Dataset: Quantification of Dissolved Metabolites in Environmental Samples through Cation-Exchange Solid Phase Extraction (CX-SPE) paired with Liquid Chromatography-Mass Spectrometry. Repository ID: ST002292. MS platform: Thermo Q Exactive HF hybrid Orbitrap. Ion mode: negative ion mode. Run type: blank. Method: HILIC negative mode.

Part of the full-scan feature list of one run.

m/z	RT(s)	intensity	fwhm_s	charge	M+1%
122.054	997	3.6e4	24	-	-
212.130	997	6.3e4	22	-	-
180.926	998	4.1e4	10	-	-
61.016	999	1.5e5	9	-	-
125.899	999	6.3e4	12	-	-
239.140	999	4.8e4	94	-	-
227.094	999	3.9e4	37	-	-
61.036	1000	5.1e4	13	-	-
93.018	1000	4.0e4	42	-	-
61.009	1000	3.9e4	7	-	-
136.014	1000	3.9e4	15	-	-
61.998	1001	7.8e4	22	-	-
350.870	1001	3.9e4	37	-	-
108.044	1002	3.7e4	31	-	-
110.035	1003	3.1e5	72	-	-
117.020	1003	9.3e4	4	-	-
104.024	1003	7.4e4	19	-	-
215.094	1003	5.4e4	17	-	-
131.043	1003	4.7e4	29	-	-
96.044	1003	4.7e4	83	-	-
123.030	1003	4.5e4	15	-	-
112.050	1003	4.0e4	40	-	-
436.835	1003	3.8e4	20	-	-
61.115	1005	1.2e5	13	-	-
212.876	1006	4.9e4	108	-	-
260.929	1007	3.7e4	77	-	-
61.027	1008	7.6e4	32	-	-
61.036	1009	7.2e4	17	-	-
212.132	1010	6.9e4	11	-	-
227.098	1010	5.0e4	42	-	-
194.940	1011	4.3e4	33	-	-
61.017	1012	1.2e5	5	-	-
191.019	1012	1.1e5	140	-	-
61.004	1013	4.1e4	22	-	-
197.083	1014	4.7e4	18	-	-
223.074	1014	4.0e4	45	-	-
78.958	1014	3.7e4	23	-	-
176.065	1016	3.6e4	12	-	-
61.027	1018	5.4e4	9	-	-
118.926	1019	3.7e4	23	-	-
198.954	1021	1.1e5	120	-	-
212.018	1021	6.5e4	12	-	-
227.105	1021	4.7e4	16	-	-
61.115	1022	1.0e5	6	-	-
61.027	1023	6.2e4	8	-	-
61.017	1024	1.1e5	8	-	-
178.073	1024	4.1e4	23	-	-
164.057	1024	4.0e4	24	-	-
158.055	1024	3.9e4	67	-	-
231.089	1024	3.7e4	20	-	-
89.013	1025	1.6e5	7	-	-
146.035	1025	1.4e5	92	-	-
225.089	1025	1.1e5	10	-	-
241.084	1025	7.9e4	5	-	-
143.035	1025	5.8e4	10	-	-
226.073	1025	5.7e4	23	-	-
230.068	1025	5.4e4	7	-	-
218.068	1025	4.6e4	27	-	-
170.046	1025	4.3e4	8	-	-
267.100	1025	4.1e4	6	-	-
168.041	1025	4.1e4	38	-	-
229.073	1025	4.0e4	9	-	-
182.057	1025	3.9e4	31	-	-
147.030	1026	8.7e4	7	-	-
212.131	1026	6.7e4	8	-	-
240.089	1026	5.1e4	10	-	-
215.057	1026	4.1e4	9	-	-
244.084	1026	4.0e4	27	-	-
257.116	1026	3.9e4	23	-	-
246.100	1026	3.7e4	18	-	-
147.056	1027	5.4e4	12	-	-
116.933	1027	4.6e4	34	-	-
61.115	1028	1.3e5	11	-	-
61.006	1028	4.6e4	9	-	-
212.018	1030	7.1e4	24	-	-
253.084	1030	3.6e4	41	-	-
298.914	1032	5.8e4	69	-	-
339.200	1032	5.0e4	14	-	-
320.896	1033	9.0e4	36	-	-
61.027	1033	6.3e4	9	-	-
61.998	1034	7.5e4	49	-	-
426.860	1035	5.0e4	58	-	-
167.836	1035	3.8e4	34	-	-
138.987	1036	3.6e4	46	-	-
61.009	1038	4.4e4	10	-	-
124.001	1039	3.6e4	56	-	-
258.921	1040	7.0e4	76	-	-
232.084	1041	5.6e4	12	-	-
201.089	1041	3.7e4	26	-	-
178.062	1043	1.1e5	17	-	-
61.115	1043	1.0e5	16	-	-
61.003	1043	6.3e4	13	-	-
220.936	1043	5.6e4	126	-	-
94.040	1044	4.6e4	37	-	-
129.045	1044	3.9e4	13	-	-
182.057	1044	3.9e4	17	-	-
230.068	1044	3.8e4	29	-	-
156.041	1044	3.7e4	16	-	-
61.017	1045	5.6e4	6	-	-
209.009	1046	7.2e4	11	-	-
